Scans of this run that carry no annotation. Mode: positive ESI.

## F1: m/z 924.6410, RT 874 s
strong [over 15%]:
834.9969,918.9653,924.6460
weak [up to 15%]:
237.0620,373.0417,441.2934,453.8888,571.3681,640.7159,650.9893,693.1473,710.1354,726.7996,761.5319,781.7388,796.5385,844.0596,852.2386,865.7520

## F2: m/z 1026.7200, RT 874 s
strong [over 15%]:
298.2394,316.9818,414.8960,586.4262,594.1576,675.4930,707.9055,717.5505,718.2723,719.8875,720.9801,726.1469,797.6245,903.5930,960.1957,984.7898

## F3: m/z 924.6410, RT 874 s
strong [over 15%]:
924.6534
weak [up to 15%]:
231.1509,269.7299,309.1313,431.0700,584.7689,605.9110,748.5013,839.5553,843.9845,874.1292,875.2471,878.6013,904.9418,907.5717

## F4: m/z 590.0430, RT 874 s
strong [over 15%]:
353.1152,391.2235,505.3356,520.3193,532.2941,549.3698

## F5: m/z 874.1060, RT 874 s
strong [over 15%]:
874.0988
weak [up to 15%]:
250.1514,281.1830,429.0877,459.3334,548.3483,563.1895,619.2838,705.4043,721.5124,736.9528,745.4424,800.6089,812.0676,845.6300,871.4218

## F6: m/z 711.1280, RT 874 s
strong [over 15%]:
118.0939,223.8709,254.1244,308.2682,311.3031,320.0431,344.7381,391.3940,408.7829,452.2932,455.0613,486.2478,537.4222,544.2905,576.3992,676.5089,680.4598,693.6171

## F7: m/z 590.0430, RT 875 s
strong [over 15%]:
152.9987,339.8731,348.2195,407.2737,409.1582,429.9972,465.9401,496.3627,507.9598

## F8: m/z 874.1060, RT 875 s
strong [over 15%]:
874.0997
weak [up to 15%]:
142.1716,207.1997,212.1122,240.0598,389.2558,537.2496,562.0575,583.5118,610.0688,641.6094,647.4478,688.9583,734.7300,745.2629,751.5980,771.4926,789.6073,814.7547,828.6993,835.5701

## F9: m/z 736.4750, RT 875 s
strong [over 15%]:
736.4858
weak [up to 15%]:
252.2060,360.9719,401.0131,424.7676,433.2087,448.0151,614.2570,654.9662,673.6643,695.4769,698.9900

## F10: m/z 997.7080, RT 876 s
strong [over 15%]:
60.0530,312.7607,614.1776,621.4020,642.9056,649.5137,683.4448,712.0794,828.9055,829.2990,856.5765,876.7365,938.6445,953.7299,956.2827,960.7159,964.2031

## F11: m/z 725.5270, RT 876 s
strong [over 15%]:
402.8929,442.3954,463.3014,563.0049,617.6819,627.4136,640.4706,641.2976,663.6251,669.0350,685.4396,693.2803,697.1038

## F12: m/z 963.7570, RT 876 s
strong [over 15%]:
963.7468
weak [up to 15%]:
104.1049,117.0966,356.0748,398.1801,429.0877,500.2622,546.1193,602.0443,633.5211,640.4542,811.8582,877.7297,900.7738

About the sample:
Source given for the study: cover crops
Preparation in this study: Root exudates analyzed by UPLC coupled to Xevo G2-XS Q-TOF mass spectrometer in fast DDA mode.
Material: root exudate
Data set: CoverCrop RootExudates LCMS/MS DDA
